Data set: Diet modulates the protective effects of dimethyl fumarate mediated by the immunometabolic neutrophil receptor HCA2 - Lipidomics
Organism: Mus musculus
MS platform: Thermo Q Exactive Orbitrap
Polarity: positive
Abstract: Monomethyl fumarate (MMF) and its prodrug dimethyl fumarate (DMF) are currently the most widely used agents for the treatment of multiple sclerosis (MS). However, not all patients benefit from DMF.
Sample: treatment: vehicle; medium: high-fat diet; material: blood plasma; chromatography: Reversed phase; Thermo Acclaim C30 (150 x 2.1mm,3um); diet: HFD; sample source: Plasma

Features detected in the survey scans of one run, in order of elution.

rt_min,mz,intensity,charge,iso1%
7.18,859.5157,8.3e5,1,30
7.18,1169.7138,8.3e5,1,69
7.18,1091.2464,7.7e5,-,-
7.18,1112.7584,5.4e5,2,86
7.18,927.5028,5.4e5,1,53
7.18,936.6089,5.4e5,2,104
7.18,719.5688,5.3e5,1,57
7.18,781.4972,3.7e5,1,48
7.18,1504.0898,3.7e5,-,-
7.18,995.4887,3.6e5,1,60
7.18,811.5449,2.7e5,-,-
7.18,1090.5249,2.6e5,-,-
7.18,1068.5426,2.5e5,-,-
7.18,741.5509,2.4e5,-,-
7.18,1063.4788,2.2e5,-,-
7.23,704.5213,3.8e6,1,43
7.23,1430.8352,7.7e5,1,83
7.23,634.4798,7.5e5,1,42
7.23,1153.7191,7.4e5,-,-
7.23,913.6322,5.1e5,2,109
7.23,1452.8168,5.0e5,-,-
7.23,958.6207,4.6e5,2,103
7.23,1191.6960,3.4e5,-,-
7.23,709.8268,3.2e5,3,96
7.23,892.1216,2.9e5,-,-
7.23,1477.0666,2.6e5,1,85
7.23,647.5031,2.5e5,-,-
7.23,843.6567,2.5e5,-,-
7.27,776.5193,1.1e7,1,49
7.27,844.5059,1.7e6,1,52
7.27,733.1742,1.6e6,3,120
7.27,757.5466,1.4e6,-,-
7.27,728.5205,8.1e5,-,-
7.27,1105.6955,5.2e5,-,-
7.27,694.5278,4.4e5,-,-
7.27,1083.7155,3.9e5,-,-
7.27,796.5833,3.0e5,-,-
7.31,1068.7314,8.0e5,2,151
7.31,1090.7458,6.2e5,1,69
7.31,850.5930,5.3e5,1,55
7.31,792.4934,4.0e5,-,-
7.31,770.5606,2.5e5,-,-
7.34,718.4985,1.4e6,3,110
7.34,914.5953,6.4e5,2,78
7.34,812.5207,4.7e5,-,-
7.34,829.6781,4.5e5,-,-
7.34,858.5247,3.7e5,-,-
7.34,869.6058,3.3e5,-,-
7.34,1033.7100,2.7e5,2,147
7.34,906.5844,2.5e5,-,-
7.34,680.8103,2.5e5,-,-
7.39,920.5371,7.4e6,1,54
7.39,774.5631,5.3e6,1,46
7.39,630.4456,4.8e6,1,35
7.39,1682.1103,2.0e6,1,97
7.39,1660.1297,1.6e6,-,-
7.39,796.5452,1.2e6,1,51
7.39,988.5245,1.1e6,1,66
7.39,937.5265,9.6e5,-,-
7.39,910.5075,7.3e5,1,63
7.39,1056.5119,7.0e5,-,-
7.39,938.5084,5.8e5,-,-
7.39,891.6199,5.1e5,-,-
7.39,1124.5004,4.7e5,-,-
7.39,889.6183,4.7e5,-,-
7.39,934.5529,4.4e5,-,-
7.39,1074.4833,3.6e5,-,-
7.39,803.6604,3.0e5,-,-
7.39,879.5733,3.0e5,-,-
7.39,839.5990,2.8e5,-,-
7.39,764.5175,2.8e5,-,-
7.45,870.5218,4.7e6,1,56
7.45,1632.0941,2.8e6,1,109
7.45,868.5230,2.7e6,1,58
7.45,1582.0792,2.3e6,1,111
7.45,830.6500,1.6e6,-,-
7.45,703.8234,1.5e6,3,76
7.45,818.5072,1.4e6,1,54
7.45,749.5555,1.3e6,1,45
7.45,1046.7193,1.1e6,2,133
7.45,777.5900,7.7e5,1,54
7.45,830.6748,6.1e5,-,-
7.45,887.5113,6.0e5,-,-
7.45,828.0449,6.0e5,-,-
7.45,939.5117,5.6e5,-,-
7.45,884.5360,4.5e5,-,-
7.45,1006.4969,4.2e5,-,-
7.45,860.4912,4.2e5,1,71
7.45,1409.9933,3.4e5,1,111
7.45,1011.6971,3.3e5,2,112
7.45,810.5923,3.2e5,-,-
7.45,695.1505,2.8e5,-,-
7.45,1361.9981,2.6e5,-,-
7.45,590.4525,2.5e5,-,-
7.50,727.5737,3.8e6,1,52
7.50,623.5021,3.0e6,1,50
7.50,820.5068,2.7e6,1,51
7.50,429.3716,1.9e6,1,35
7.50,742.5365,1.5e6,1,47
7.50,768.4937,1.2e6,-,-
